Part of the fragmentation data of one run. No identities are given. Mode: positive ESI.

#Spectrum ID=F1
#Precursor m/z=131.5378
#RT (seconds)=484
mz	rel_int
86.0990	100
88.0069	43
97.0126	23
115.9675	5
69.0719	5
89.1182	4
72.0830	3
79.0013	2
88.1149	2

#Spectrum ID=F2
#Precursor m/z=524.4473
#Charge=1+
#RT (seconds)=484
mz	rel_int
165.0960	100
443.3648	63
81.0723	16
95.0883	13
149.1007	12
205.1282	10
69.0720	9
177.0962	9
425.3526	8
67.0565	7
109.1045	7
163.1162	6
191.1126	6
461.3775	6

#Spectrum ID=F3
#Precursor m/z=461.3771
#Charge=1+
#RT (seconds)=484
mz	rel_int
165.0960	100
81.0723	22
443.3664	17
95.0884	16
149.1006	14
109.1044	13
69.0720	10
205.1288	9
67.0564	9
163.1167	8
137.1002	7
55.0561	7
177.0964	6
123.1206	5

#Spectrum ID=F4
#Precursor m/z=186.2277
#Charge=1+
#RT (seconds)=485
mz	rel_int
186.2273	100
130.1630	19
119.9788	18
118.9713	13
74.0986	7
57.0718	7
116.9550	7
100.9700	6
115.9575	5
60.9400	4
59.9425	3
116.9754	3
162.9725	2
134.9663	2

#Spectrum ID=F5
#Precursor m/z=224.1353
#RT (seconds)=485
mz	rel_int
224.1349	100
113.9672	94
93.0727	74
159.9740	47
165.0596	44
141.9629	44
97.9717	28
79.0566	27
121.0684	26
91.0569	24
56.9442	22
72.9393	17
58.0671	16
155.9795	13

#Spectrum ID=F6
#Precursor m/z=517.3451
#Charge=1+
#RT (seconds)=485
mz	rel_int
517.3455	100
123.1208	19
81.0722	12
444.3953	7
351.3806	5
182.9059	5
297.0652	4
135.9956	4
95.0887	4
341.7012	4
127.9946	4

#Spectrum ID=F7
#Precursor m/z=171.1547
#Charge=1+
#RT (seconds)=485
mz	rel_int
72.0466	100
171.1544	99
89.0736	82
83.0879	24
55.0562	22
100.1154	5
120.9768	3

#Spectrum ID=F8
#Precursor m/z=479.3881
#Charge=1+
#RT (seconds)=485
mz	rel_int
165.0960	100
443.3658	30
81.0724	24
149.1008	15
95.0885	15
67.0564	12
109.1047	11
163.1168	9
137.1004	9
205.1283	9
177.0969	7
191.1125	7
425.3531	7
69.0721	7

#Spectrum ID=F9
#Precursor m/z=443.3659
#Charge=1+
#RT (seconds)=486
mz	rel_int
165.0960	100
81.0723	23
443.3649	18
95.0883	16
109.1045	13
149.1008	12
69.0720	11
163.1163	11
205.1289	10
67.0564	9
137.1002	8
177.0963	7
123.1206	7
191.1130	6

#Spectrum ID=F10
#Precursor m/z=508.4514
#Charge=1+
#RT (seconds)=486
mz	rel_int
165.0961	100
149.1007	59
427.3703	20
104.1103	9
81.0724	8
343.9803	7
205.1299	6
95.0887	6
243.7709	6
111.0842	6
256.1761	5

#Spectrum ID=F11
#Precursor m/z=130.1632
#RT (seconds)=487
mz	rel_int
130.1631	100
88.1147	48
87.0067	40
74.0987	12
78.0011	9
57.0719	8
113.9671	7
74.0258	3
96.0124	3
70.0675	2
86.0990	2
85.9650	1
97.0976	1

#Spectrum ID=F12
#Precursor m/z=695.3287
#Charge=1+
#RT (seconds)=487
mz	rel_int
563.2827	100
695.3268	45
445.2522	11
504.2666	11
431.2370	6
503.2579	4
459.2672	4
429.2140	3
453.8002	3
535.6185	3
489.2415	3
261.2080	3
91.0681	3

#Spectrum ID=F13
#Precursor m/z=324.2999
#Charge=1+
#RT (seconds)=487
mz	rel_int
62.0621	100
81.0723	20
324.3004	18
67.0564	15
264.2761	10
95.0884	9
93.0730	8
55.0562	8
69.0721	7
307.9549	6
83.0882	6
79.0561	6
123.1204	5
52.0336	4

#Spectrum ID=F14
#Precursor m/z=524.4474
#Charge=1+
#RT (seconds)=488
mz	rel_int
165.0960	100
443.3649	87
81.0724	17
425.3544	12
205.1284	11
95.0885	11
109.1045	9
149.1007	8
461.3759	7
163.1165	7
191.1127	6
137.1006	5
177.0962	5
69.0720	5

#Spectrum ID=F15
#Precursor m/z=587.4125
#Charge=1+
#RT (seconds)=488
mz	rel_int
307.1997	100
167.0390	88
123.0481	73
289.1897	33
263.2088	29
163.0804	28
69.0721	24
177.0596	20
149.0643	17
55.0561	11
165.0957	8
67.0565	8
177.0961	7
71.0878	7

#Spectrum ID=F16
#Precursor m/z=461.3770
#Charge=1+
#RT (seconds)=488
mz	rel_int
165.0961	100
81.0724	20
443.3654	16
95.0885	14
149.1008	12
109.1046	11
205.1287	10
137.1004	8
163.1167	8
67.0564	7
177.0962	7
69.0720	6
191.1127	5
123.1207	5

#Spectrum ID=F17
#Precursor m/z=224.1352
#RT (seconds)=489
mz	rel_int
224.1348	100
113.9672	85
93.0728	67
159.9740	60
141.9630	51
165.0597	39
97.9717	25
121.0684	24
72.9393	19
79.0566	18
56.9442	18
91.0570	17
131.9784	15
155.9796	14

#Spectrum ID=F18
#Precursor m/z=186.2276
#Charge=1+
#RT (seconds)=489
mz	rel_int
186.2273	100
119.9789	18
130.1629	17
118.9712	17
57.0719	10
100.9701	6
116.9554	5
74.0986	5
59.9424	5
115.9574	5
116.9748	3
121.9702	3
134.9662	3
60.9401	3

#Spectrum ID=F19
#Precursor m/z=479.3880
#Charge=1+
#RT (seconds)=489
mz	rel_int
165.0961	100
443.3642	14
81.0724	13
95.0885	10
137.1003	10
205.1288	9
149.1007	8
109.1045	7
166.0995	6
69.0720	6
67.0564	6
479.3819	5
191.1131	5
177.0962	5

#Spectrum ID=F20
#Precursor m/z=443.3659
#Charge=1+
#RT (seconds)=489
mz	rel_int
165.0961	100
81.0723	26
443.3668	20
95.0884	17
149.1008	16
109.1045	13
205.1286	11
163.1165	10
67.0564	9
69.0721	7
177.0963	7
425.3531	7
137.1002	7
191.1122	6

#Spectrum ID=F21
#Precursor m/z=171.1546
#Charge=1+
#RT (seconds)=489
mz	rel_int
72.0466	100
89.0736	82
171.1543	82
83.0881	28
55.0562	22
100.1150	9
143.1454	4
159.1576	3

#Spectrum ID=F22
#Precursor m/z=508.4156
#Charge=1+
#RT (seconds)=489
mz	rel_int
445.3442	100
167.0753	67
81.0724	29
95.0884	26
165.0962	24
427.3297	24
151.0799	22
109.1046	21
69.0719	18
67.0564	12
149.1008	11
189.0970	11
165.0591	11
207.1076	10

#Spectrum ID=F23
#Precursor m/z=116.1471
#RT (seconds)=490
mz	rel_int
116.1470	100
74.0987	49
98.0994	11
70.0672	3
72.0830	3
100.1153	2
57.0717	1
60.0464	1
56.0515	1
71.0513	1

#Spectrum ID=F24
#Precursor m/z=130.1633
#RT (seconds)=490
mz	rel_int
130.1630	100
88.1148	43
87.0067	39
74.0988	12
78.0012	11
113.9672	9
57.0719	9
96.0120	3
86.0089	3
84.0834	2
74.0258	1
98.0687	1
86.0990	1

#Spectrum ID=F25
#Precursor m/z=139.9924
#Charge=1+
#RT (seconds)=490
mz	rel_int
58.0671	100
116.9755	76
83.0629	32
57.9367	22
70.0672	18
72.0830	11
55.0311	11
69.0721	10

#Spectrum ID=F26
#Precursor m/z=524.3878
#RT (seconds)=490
mz	rel_int
184.0790	100
86.0990	28
125.0037	18
165.0961	10
387.2999	6
60.0828	6
524.3867	4
443.3650	4
104.1100	3
81.0722	2

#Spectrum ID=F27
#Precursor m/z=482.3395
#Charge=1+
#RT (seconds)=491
mz	rel_int
341.3148	100
57.0719	24
71.0877	14
95.0883	9
85.1037	9
57.0355	7
109.1045	7
81.0723	7
69.0720	6
67.0564	5
83.0878	4
408.9366	3
51.0501	3
53.0040	2

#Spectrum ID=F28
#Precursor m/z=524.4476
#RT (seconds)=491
mz	rel_int
184.0789	100
86.0990	28
125.0037	18
165.0961	10
387.3006	7
60.0828	4
443.3640	3
81.0724	3
95.0884	2
104.1103	2
71.0751	2

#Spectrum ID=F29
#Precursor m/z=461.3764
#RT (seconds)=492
mz	rel_int
165.0960	100
95.0883	13
81.0722	13
67.0563	10
149.1008	7
177.0965	7
109.1044	7
387.3002	7
151.0797	7
137.1003	7
203.1129	6
425.3513	5
205.1292	5
69.0719	5

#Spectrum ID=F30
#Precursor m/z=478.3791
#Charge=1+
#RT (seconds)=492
mz	rel_int
165.0961	100
478.3804	28
164.0883	26
460.3683	19
137.1006	12
442.3550	12
136.0928	8
81.0724	6
205.1285	6
121.0687	5
109.1045	5
95.0887	5
179.0751	4
166.1012	4

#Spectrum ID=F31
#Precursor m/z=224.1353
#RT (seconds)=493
mz	rel_int
224.1348	100
113.9672	98
93.0727	90
165.0598	45
141.9630	42
159.9740	41
121.0685	27
79.0566	27
97.9717	26
91.0570	23
56.9442	21
58.0671	21
131.9787	18
72.9393	18

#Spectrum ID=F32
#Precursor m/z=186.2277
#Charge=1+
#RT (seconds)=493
mz	rel_int
186.2274	100
130.1631	18
119.9787	14
118.9709	12
57.0719	9
74.0986	7
116.9552	5
100.9699	4
115.9575	3
118.9794	3
116.9758	2
134.9664	2
130.1262	2
59.9425	2

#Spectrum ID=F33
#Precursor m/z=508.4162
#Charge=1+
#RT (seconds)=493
mz	rel_int
445.3445	100
167.0753	74
81.0723	27
427.3328	27
151.0800	25
95.0885	24
69.0721	17
109.1046	16
189.0967	13
165.0959	12
137.0641	11
165.0597	9
83.0881	9
67.0564	9

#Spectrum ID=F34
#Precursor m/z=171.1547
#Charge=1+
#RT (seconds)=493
mz	rel_int
72.0466	100
171.1543	86
89.0737	79
83.0880	31
55.0562	23
100.1150	7
121.8423	3

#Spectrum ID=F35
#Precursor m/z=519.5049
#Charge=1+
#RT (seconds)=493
mz	rel_int
519.5044	100
123.1205	65
81.0723	38
446.4129	17
84.0834	13
67.0563	10
57.0720	8
95.0883	7
58.0672	6
107.0888	5
364.9325	5
132.1778	5
79.0565	4
69.0719	4

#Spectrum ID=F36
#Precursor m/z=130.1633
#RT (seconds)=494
mz	rel_int
130.1631	100
88.1148	44
87.0067	32
74.0986	12
57.0719	10
78.0012	6
113.9673	6
86.0092	2
74.0257	2
96.0124	1
70.0674	1
101.9436	1
72.0334	1

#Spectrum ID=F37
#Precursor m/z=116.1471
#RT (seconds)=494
mz	rel_int
116.1470	100
74.0987	46
98.0995	12
70.0673	4
72.0830	3
100.1152	2
81.0723	1
60.0465	1

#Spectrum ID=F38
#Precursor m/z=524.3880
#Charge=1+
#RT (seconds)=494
mz	rel_int
184.0790	100
86.0992	23
461.3766	21
165.0964	20
125.0038	15
387.2996	11
443.3647	9
95.0886	8
81.0723	8
69.0721	7
60.0828	6
104.1103	6
127.0793	6
121.0687	6

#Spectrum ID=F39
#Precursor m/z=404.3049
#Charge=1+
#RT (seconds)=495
mz	rel_int
151.0801	100
404.3045	74
150.0723	19
386.2934	15
191.1125	12
105.0732	9
95.0885	9
123.0843	8
121.0688	8
152.0880	7
122.0764	6
164.0880	4
93.0731	4
175.0805	4

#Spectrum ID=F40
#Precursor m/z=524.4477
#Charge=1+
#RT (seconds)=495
mz	rel_int
184.0792	100
461.3765	38
165.0962	37
86.0991	30
121.0686	17
125.0039	16
139.0795	16
443.3644	14
95.0883	13
81.0723	12
387.2986	12
69.0721	11
109.1046	10
149.1007	9

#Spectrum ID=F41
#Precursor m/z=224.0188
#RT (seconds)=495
mz	rel_int
113.9672	100
93.0728	79
159.9741	54
165.0597	45
141.9631	42
79.0566	29
121.0686	27
97.9717	24
56.9442	23
91.0570	22
72.9393	20
58.0671	19
155.9792	15
131.9785	15

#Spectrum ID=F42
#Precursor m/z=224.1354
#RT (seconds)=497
mz	rel_int
224.1349	100
113.9672	92
93.0727	77
159.9740	54
141.9630	50
165.0597	41
97.9718	28
121.0686	26
79.0567	24
131.9784	19
91.0570	18
72.9393	17
200.9784	17
58.0671	16

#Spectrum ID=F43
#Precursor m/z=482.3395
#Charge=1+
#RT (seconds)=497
mz	rel_int
341.3149	100
62.0621	31
57.0719	27
71.0877	14
310.3186	14
95.0885	11
85.1038	10
81.0723	10
421.2848	6
155.0152	6
69.0719	5
109.1044	5
98.9871	5
67.0563	5

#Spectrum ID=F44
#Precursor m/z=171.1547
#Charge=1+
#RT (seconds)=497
mz	rel_int
72.0466	100
171.1544	89
89.0736	88
83.0880	27
55.0561	21
100.1151	5
99.0318	3

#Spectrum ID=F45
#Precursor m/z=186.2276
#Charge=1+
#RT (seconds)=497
mz	rel_int
186.2273	100
130.1630	20
119.9792	11
57.0720	11
118.9709	8
74.0987	5
116.9550	3
100.9700	3
162.9722	2
95.0886	2
173.0802	2
115.9571	2
118.9788	2
105.8492	2

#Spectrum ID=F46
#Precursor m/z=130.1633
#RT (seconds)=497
mz	rel_int
130.1631	100
88.1148	44
87.0067	31
74.0987	11
57.0719	9
113.9672	8
78.0011	7
96.0121	3
74.0260	2
86.0990	2
84.0835	2

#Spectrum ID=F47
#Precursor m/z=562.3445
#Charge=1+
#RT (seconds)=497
mz	rel_int
104.1102	100
503.2684	24
86.0991	20
562.3445	17
60.0827	5
71.0753	4
280.7784	2

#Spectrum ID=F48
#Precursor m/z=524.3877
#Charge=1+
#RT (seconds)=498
mz	rel_int
104.1102	100
184.0789	92
86.0990	48
524.3868	41
125.0037	25
60.0828	16
506.3754	9
71.0752	4
57.0719	3
461.3753	3
98.9871	3
71.0877	2

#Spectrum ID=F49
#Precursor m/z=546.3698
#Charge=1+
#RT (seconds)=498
mz	rel_int
104.1102	100
487.2953	39
546.3688	26
86.0990	17
146.9865	14
123.1208	13
81.0723	12
341.3152	10
69.0717	7
109.1043	6
71.0877	6
463.7529	6
216.2050	6
192.8200	5

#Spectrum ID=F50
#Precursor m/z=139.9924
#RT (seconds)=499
mz	rel_int
58.0672	100
116.9758	59
83.0630	38
70.0674	18
57.9368	18
55.0311	13
69.0719	12
72.0829	11
89.0993	6
101.9658	6

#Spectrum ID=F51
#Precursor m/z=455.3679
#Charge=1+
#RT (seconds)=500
mz	rel_int
69.0722	100
95.0885	84
107.0887	84
55.0561	66
109.1047	62
437.3543	58
81.0724	54
93.0728	50
121.1047	47
137.1365	41
67.0565	39
97.1043	34
145.1055	34
105.0730	33

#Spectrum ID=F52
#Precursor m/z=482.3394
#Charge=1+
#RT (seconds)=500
mz	rel_int
341.3152	100
62.0621	31
57.0719	25
71.0878	18
310.3202	13
85.1038	10
155.0152	8
95.0885	8
81.0724	8
421.2832	7
464.3275	6
69.0721	6
98.9872	5
109.1047	5

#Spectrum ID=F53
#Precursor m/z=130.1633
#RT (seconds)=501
mz	rel_int
130.1631	100
88.1148	43
87.0067	25
74.0987	11
57.0719	9
78.0011	7
113.9671	5
84.0835	2
96.0121	2
86.0089	2
80.9547	1
74.0260	1

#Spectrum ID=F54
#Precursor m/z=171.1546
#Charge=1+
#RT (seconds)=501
mz	rel_int
171.1545	100
89.0737	98
72.0466	81
83.0880	26
55.0562	17
100.1151	5
138.8570	3

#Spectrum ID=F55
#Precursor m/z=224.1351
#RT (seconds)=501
mz	rel_int
113.9672	100
224.1348	95
93.0727	70
159.9742	62
141.9630	54
165.0598	39
79.0567	26
121.0685	23
97.9718	22
91.0569	20
131.9785	20
56.9442	18
72.9393	18
58.0671	17

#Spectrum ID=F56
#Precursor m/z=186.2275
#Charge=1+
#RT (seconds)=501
mz	rel_int
186.2274	100
130.1629	17
118.9709	13
119.9791	10
57.0719	9
74.0986	6
100.9702	4
116.9553	4
115.9578	4
163.9705	3
128.1470	3
117.9629	2
59.9426	2
129.1024	2

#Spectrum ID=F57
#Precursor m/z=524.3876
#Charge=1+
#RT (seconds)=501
mz	rel_int
104.1102	100
184.0790	91
86.0990	49
524.3869	39
125.0037	24
60.0828	14
506.3760	8
71.0752	4
57.0718	4
98.9872	2

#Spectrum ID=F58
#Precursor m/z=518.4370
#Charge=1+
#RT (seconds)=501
mz	rel_int
455.3658	100
69.0720	31
437.3532	27
95.0886	25
107.0888	23
55.0562	19
339.2419	18
83.0881	15
81.0724	15
137.1367	14
109.1046	14
201.1342	11
121.1051	11
97.1042	11

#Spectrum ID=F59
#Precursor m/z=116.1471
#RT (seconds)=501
mz	rel_int
116.1470	100
74.0987	49
98.0995	12
100.1152	3
72.0830	3
70.0674	2
81.0723	2
60.0465	1

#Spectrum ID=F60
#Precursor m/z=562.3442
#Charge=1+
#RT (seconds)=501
mz	rel_int
104.1102	100
503.2688	20
562.3421	19
86.0990	15
191.9621	6
386.8450	6
493.2914	6
226.8354	5
384.2834	5
98.9793	5
182.0117	5
126.0813	4

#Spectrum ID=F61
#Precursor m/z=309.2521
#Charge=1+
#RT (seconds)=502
mz	rel_int
277.2248	100
67.0564	50
93.0727	49
81.0724	48
179.1485	40
79.0567	37
71.0878	36
151.1162	35
81.0361	32
99.0836	29
69.0720	28
95.0886	27
135.1211	26
107.0889	25

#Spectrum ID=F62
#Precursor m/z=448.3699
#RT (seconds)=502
mz	rel_int
151.0800	100
448.3679	45
430.3568	32
189.0970	16
412.3439	14
191.1124	14
150.0722	11
149.1008	10
152.0880	9
122.0765	8
89.0624	8
95.0885	7
57.0719	7
123.0837	6

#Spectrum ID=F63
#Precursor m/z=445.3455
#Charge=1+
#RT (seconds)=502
mz	rel_int
151.0801	100
177.0968	44
191.1124	42
165.0960	38
149.1003	34
81.0722	33
205.1291	30
95.0886	26
427.3331	19
135.0845	17
69.0721	13
109.1045	13
185.1020	11
93.0726	10

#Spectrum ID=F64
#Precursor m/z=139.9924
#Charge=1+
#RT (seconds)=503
mz	rel_int
58.0671	100
116.9752	55
98.0742	53
83.0629	37
122.0749	23
58.0307	22
70.0672	17
72.0829	16
123.0952	13
55.0309	13
57.9369	13
71.0625	11
69.0719	9
99.0585	9

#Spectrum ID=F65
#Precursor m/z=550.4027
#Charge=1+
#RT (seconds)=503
mz	rel_int
104.1102	100
184.0789	97
86.0990	57
550.4013	38
125.0035	23
532.3912	12
60.0828	10
455.0760	5
229.9789	4
441.9539	4
392.9289	4
80.0714	4
90.9519	4

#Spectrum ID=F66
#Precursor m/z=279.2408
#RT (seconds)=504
mz	rel_int
81.0723	100
67.0564	90
95.0884	80
219.0634	72
149.0281	62
201.0524	51
279.2401	48
109.1046	42
123.1205	27
173.0577	11
55.0561	10
93.0728	10
137.1367	9
204.0503	9

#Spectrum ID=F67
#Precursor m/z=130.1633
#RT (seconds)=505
mz	rel_int
130.1631	100
88.1148	41
87.0067	26
74.0987	10
57.0719	8
78.0011	5
113.9673	5
86.0990	2
96.0122	2
74.0259	2
112.9696	1

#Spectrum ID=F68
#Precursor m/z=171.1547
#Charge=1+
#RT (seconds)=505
mz	rel_int
171.1543	100
89.0736	96
72.0466	95
55.0562	29
83.0881	27
100.1148	9
142.0491	4
75.9595	4
77.0539	4
165.8132	4

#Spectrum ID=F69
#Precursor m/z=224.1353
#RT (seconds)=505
mz	rel_int
224.1349	100
113.9672	97
93.0728	64
159.9740	62
141.9631	48
165.0597	36
97.9719	28
121.0684	23
200.9781	22
79.0568	21
131.9785	21
155.9795	19
56.9442	17
72.9394	15

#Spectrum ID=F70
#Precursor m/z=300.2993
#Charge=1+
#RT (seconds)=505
mz	rel_int
62.0622	100
300.2971	26
57.0718	20
71.0877	14
283.2722	14
95.0882	8
227.7359	5
63.9596	5

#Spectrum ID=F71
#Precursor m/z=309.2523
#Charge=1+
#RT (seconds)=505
mz	rel_int
277.2245	100
81.0360	48
67.0564	47
81.0724	37
69.0721	34
93.0727	33
55.0562	30
79.0566	26
151.1166	24
95.0521	21
95.0886	20
105.0734	19
109.1046	17
91.0570	17

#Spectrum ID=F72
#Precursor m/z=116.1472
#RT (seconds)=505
mz	rel_int
116.1470	100
74.0987	46
98.0995	12
72.0830	4
70.0673	3
100.1152	2
60.0464	2
57.0720	2
53.0042	1

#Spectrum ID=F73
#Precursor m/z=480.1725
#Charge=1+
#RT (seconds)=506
mz	rel_int
225.0499	100
299.0708	79
223.0704	56
73.0491	33
297.0910	19
91.0602	17
167.0610	16
227.0291	15
137.0639	15
355.0803	15
283.0389	15
165.0957	11
281.0591	10
69.0719	9

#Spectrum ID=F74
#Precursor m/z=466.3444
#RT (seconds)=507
mz	rel_int
151.0800	100
294.3245	19
466.3435	13
312.3357	9
448.3331	7
123.0842	6
431.3640	6
84.0833	5
95.0886	5
191.1124	3
67.0563	2
81.0724	2
69.0722	2
55.0562	2

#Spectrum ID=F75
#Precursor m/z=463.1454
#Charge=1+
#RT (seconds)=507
mz	rel_int
225.0497	100
299.0712	88
223.0695	49
167.0605	23
73.0491	22
91.0601	22
165.0963	18
355.0804	18
285.0196	13
283.0372	10
167.0744	10
81.0725	9
227.0296	9
268.9857	9

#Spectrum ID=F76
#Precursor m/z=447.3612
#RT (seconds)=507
mz	rel_int
151.0801	100
191.1132	43
177.0965	31
167.0754	24
95.0883	21
81.0723	19
205.1290	17
69.0721	13
149.1007	13
123.0842	11
109.1047	11
430.3588	9
135.0845	9
105.0733	8

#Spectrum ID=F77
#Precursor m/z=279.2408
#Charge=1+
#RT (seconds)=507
mz	rel_int
219.0635	100
81.0724	87
67.0564	84
201.0529	82
149.0280	81
95.0885	76
109.1044	51
279.2404	40
123.1205	22
173.0570	13
137.1366	12
83.0880	10
204.0499	9
92.0523	9

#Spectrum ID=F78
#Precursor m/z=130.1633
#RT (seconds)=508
mz	rel_int
130.1631	100
88.1148	42
87.0068	27
57.0719	10
74.0986	9
78.0011	6
113.9672	4
96.0122	2
86.0988	2
86.0093	1
70.0673	1
94.0066	1
77.0037	1
58.9958	1

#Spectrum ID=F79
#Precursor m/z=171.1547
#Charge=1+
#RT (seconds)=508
mz	rel_int
89.0737	100
72.0467	98
171.1546	97
83.0881	35
55.0561	21
100.1153	6
68.9709	3

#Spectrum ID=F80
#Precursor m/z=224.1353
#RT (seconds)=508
mz	rel_int
224.1350	100
113.9673	100
93.0728	73
159.9741	50
141.9632	43
165.0598	36
79.0567	23
97.9717	22
56.9442	21
121.0688	21
131.9787	20
72.9394	18
91.0570	16
155.9794	15

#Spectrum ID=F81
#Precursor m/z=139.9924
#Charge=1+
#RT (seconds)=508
mz	rel_int
58.0672	100
116.9756	30
83.0630	27
70.0674	17
69.0721	13
123.0957	13
55.0311	10
72.0829	8
121.9522	6
57.9368	6
77.0322	5

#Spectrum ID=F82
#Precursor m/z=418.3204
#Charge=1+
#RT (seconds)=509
mz	rel_int
165.0961	100
418.3198	71
164.0884	34
136.0923	14
137.1002	12
121.0686	10
400.3077	9
205.1284	7
81.0724	6
95.0885	5
69.0721	5
119.0886	4
177.0967	4
71.0880	3

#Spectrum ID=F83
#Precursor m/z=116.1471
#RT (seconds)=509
mz	rel_int
116.1470	100
74.0987	45
98.0994	11
70.0673	3
100.1150	3
72.0829	3
81.0725	2
57.0718	1
60.0464	1

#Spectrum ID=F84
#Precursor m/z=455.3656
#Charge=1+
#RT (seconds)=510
mz	rel_int
455.3660	100
197.0866	18
109.1044	14
107.0887	13
315.2415	12
93.0727	12
95.0883	11
119.0895	11
69.0722	10
175.0803	10
81.0723	9
55.0562	8
121.0686	8
105.0732	8

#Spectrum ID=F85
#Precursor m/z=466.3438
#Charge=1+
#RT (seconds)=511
mz	rel_int
294.3245	100
466.3432	76
312.3358	55
151.0801	54
448.3329	37
84.0835	27
55.0563	12
69.0722	12
57.0719	9
95.0885	8
155.0150	8
98.9871	7
83.0881	6
56.0514	6

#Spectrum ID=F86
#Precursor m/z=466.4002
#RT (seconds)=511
mz	rel_int
294.3244	100
151.0801	57
312.3357	56
448.3324	44
84.0834	21
155.0152	12
98.9873	10
55.0562	10
81.0724	8
57.0719	8
95.0886	8
69.0720	7
83.0880	7
392.3044	6

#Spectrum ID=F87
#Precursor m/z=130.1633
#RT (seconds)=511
mz	rel_int
130.1631	100
88.1148	42
87.0067	20
74.0988	11
57.0719	10
113.9674	6
78.0009	4
86.0993	2
74.0259	2
84.0834	1
96.0122	1
86.0086	1

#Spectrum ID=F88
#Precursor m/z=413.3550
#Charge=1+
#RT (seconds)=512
mz	rel_int
151.0800	100
165.0961	63
413.3499	50
205.1285	43
191.1127	30
69.0720	25
177.0962	20
83.0881	17
95.0884	17
81.0724	17
179.1124	15
67.0563	14
123.0838	12
71.0877	11

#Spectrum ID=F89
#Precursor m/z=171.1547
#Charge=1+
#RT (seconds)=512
mz	rel_int
72.0466	100
171.1544	100
89.0737	89
83.0881	28
55.0561	20
100.1152	8
147.9181	4
133.9831	4
146.0765	4
73.9837	3
70.9543	3
64.9812	3

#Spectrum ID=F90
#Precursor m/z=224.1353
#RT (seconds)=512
mz	rel_int
113.9672	100
224.1349	84
93.0728	68
141.9630	58
159.9740	57
165.0598	39
97.9718	34
72.9394	28
121.0684	23
56.9443	22
131.9786	21
79.0567	20
155.9799	20
200.9785	18

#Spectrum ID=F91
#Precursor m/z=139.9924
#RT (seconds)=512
mz	rel_int
58.0671	100
83.0629	35
116.9755	23
70.0673	21
69.0721	15
57.9367	11
55.0310	8
123.0954	7
72.0829	6
74.0987	6
97.0791	6
63.9658	5

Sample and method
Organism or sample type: Mus musculus
Instrument: Q Exactive
Project: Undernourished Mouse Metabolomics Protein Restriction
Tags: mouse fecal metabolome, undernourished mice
